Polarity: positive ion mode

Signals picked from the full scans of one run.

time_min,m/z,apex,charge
15.78,410.938,3.2e1,-
15.80,138.982,2.5e1,-
15.80,140.997,2.1e1,-
15.85,526.450,2.4e1,-
15.85,658.524,2.3e1,-
15.86,384.357,5.9e1,-
15.88,536.184,4.1e1,-
15.93,482.416,2.0e1,-
15.95,284.303,1.8e2,-
15.98,614.504,2.3e1,-
16.00,271.282,2.5e1,-
16.02,310.318,1.9e2,-
16.03,338.354,5.9e1,-
16.05,570.479,2.7e1,-
16.09,149.938,2.7e1,-
16.15,147.938,3.0e1,-
16.24,143.965,2.8e1,-
16.24,111.019,2.1e1,-
16.29,484.398,2.0e1,-
16.31,170.103,2.1e1,-
16.46,102.094,2.6e1,-
16.56,101.073,2.0e2,-
16.68,391.296,1.3e2,-
16.68,149.028,2.0e1,-
16.75,611.205,4.5e1,-
16.78,612.199,4.2e1,-
16.80,610.198,6.2e1,-
16.95,536.179,1.0e2,1
17.02,228.203,3.9e1,-
17.04,338.348,9.2e1,1
17.14,144.987,2.0e1,-
17.26,102.095,3.0e1,-
17.33,102.090,3.6e1,-
17.34,147.937,2.3e1,-
17.58,102.130,4.4e1,1
17.60,102.094,6.1e1,-
17.63,112.092,2.2e1,-
17.70,401.296,2.2e1,-
17.73,226.958,7.2e1,-
17.73,430.929,4.6e1,-
17.80,103.962,8.3e1,-
17.82,100.510,8.2e2,-
17.82,115.966,4.7e2,-
17.82,139.992,3.8e2,-
17.82,111.022,3.4e2,-
17.82,138.983,2.3e2,-
17.82,101.512,1.7e2,-
17.82,112.022,1.5e2,-
17.82,248.871,1.4e2,-
17.82,101.014,1.3e2,-
17.82,100.016,1.3e2,-
17.82,100.964,9.4e1,-
17.82,274.907,6.8e1,-
17.82,119.964,6.1e1,-
17.82,135.975,5.9e1,-
17.82,102.511,4.8e1,-
17.84,144.983,1.3e2,-
17.84,133.980,1.1e2,-
17.84,223.993,6.2e1,-
17.84,109.974,4.7e1,-
17.84,105.961,2.5e1,-
17.85,137.969,1.6e2,-
17.85,125.970,9.7e1,-
17.85,108.966,8.9e1,-
17.85,153.966,5.3e1,-
17.85,126.972,4.6e1,-
17.85,155.977,3.1e1,-
17.87,154.973,1.4e2,-
17.87,299.895,5.5e1,-
17.87,178.996,5.4e1,-
17.87,158.010,3.1e1,-
17.91,270.892,5.7e1,-
17.91,230.880,3.1e1,-
17.91,242.893,2.6e1,-
17.91,273.899,2.2e1,-
17.92,275.895,5.4e1,-
17.94,141.962,5.4e2,1
17.94,258.888,1.3e2,-
17.94,140.995,8.2e1,-
17.94,263.873,6.2e1,-
17.94,410.798,5.5e1,-
17.94,136.465,4.1e1,-
17.94,599.664,2.0e1,-
17.96,113.965,4.4e2,-
17.96,186.962,2.8e2,-
17.96,114.973,1.1e2,-
17.96,145.935,1.1e2,-
17.96,453.798,1.0e2,-
17.96,156.973,5.0e1,-
17.96,111.973,4.9e1,-
17.96,494.824,3.6e1,-
17.96,131.978,2.7e1,-
17.97,112.961,1.2e2,-
17.97,128.956,1.1e2,-
17.97,246.870,1.0e2,-
17.97,408.795,9.5e1,-
17.97,287.891,7.8e1,-
17.97,159.972,7.7e1,-
17.97,185.989,3.4e1,-
17.97,241.892,2.8e1,-
17.99,158.964,4.8e2,-
17.99,303.889,1.5e2,-
17.99,130.971,1.2e2,-
17.99,117.940,7.9e1,-
17.99,451.798,4.4e1,-
17.99,412.784,3.5e1,-
17.99,482.715,3.2e1,-
17.99,155.007,3.1e1,-
17.99,522.703,2.2e1,-
17.99,176.978,2.1e1,-
18.01,256.863,4.4e1,-
18.01,291.891,3.2e1,-
18.01,143.001,2.1e1,-
18.02,448.775,3.2e1,-
18.02,101.509,3.1e1,-
18.02,523.688,2.8e1,-
18.02,330.855,2.8e1,-
18.02,289.837,2.7e1,-
18.02,477.698,2.2e1,-
18.02,785.525,2.0e1,-
18.02,524.690,2.0e1,-
18.04,302.862,7.5e1,-
18.04,301.861,7.0e1,-
18.04,298.865,6.4e1,-
18.04,439.773,3.3e1,-
18.04,446.778,3.1e1,-
18.06,257.856,5.7e1,-
18.06,443.783,3.9e1,-
18.06,255.863,3.5e1,-
18.06,253.863,3.4e1,-
18.06,405.759,2.9e1,-
18.06,521.688,2.7e1,-
18.06,440.776,2.3e1,-
18.08,444.782,3.5e1,-
18.08,416.800,2.4e1,-
18.08,297.876,2.4e1,-
18.08,739.537,2.4e1,-
18.08,546.656,2.0e1,-
18.08,543.669,2.0e1,-
18.09,257.862,4.7e1,-
18.09,441.779,3.3e1,-
18.09,445.778,3.2e1,-
18.09,544.669,2.4e1,-
18.11,300.869,4.5e1,-
18.13,301.864,5.0e1,-
18.18,405.748,2.4e1,-
18.19,112.963,3.7e1,-
18.21,444.773,2.4e1,-
18.23,182.969,3.3e1,-
18.26,140.998,6.3e1,-
18.26,403.754,2.6e1,-
18.26,442.780,2.5e1,-
18.33,145.959,6.6e1,-
18.33,407.763,2.4e1,-
18.36,138.983,2.4e1,-
18.38,137.967,2.5e1,-
18.40,145.935,5.8e1,-
18.45,117.938,2.2e1,-
18.48,139.993,3.7e1,-
18.53,139.988,4.4e1,-
18.62,139.993,5.0e1,-
18.62,128.953,3.3e1,-
18.62,142.996,2.6e1,-
18.62,130.971,2.3e1,-
18.64,297.090,2.2e1,-
18.72,186.971,1.0e2,-
18.72,114.968,2.7e1,-
18.74,182.972,3.6e1,-
18.81,145.931,4.8e1,-
18.89,297.089,2.1e1,-
18.98,114.961,3.2e1,-
18.98,144.965,2.1e1,-
19.01,145.934,6.2e1,-
19.13,145.932,4.6e1,-
19.15,154.974,2.5e1,-
19.18,117.938,2.6e1,-
19.20,117.943,3.1e1,-
19.30,154.973,2.5e1,-
19.35,186.964,6.3e1,-
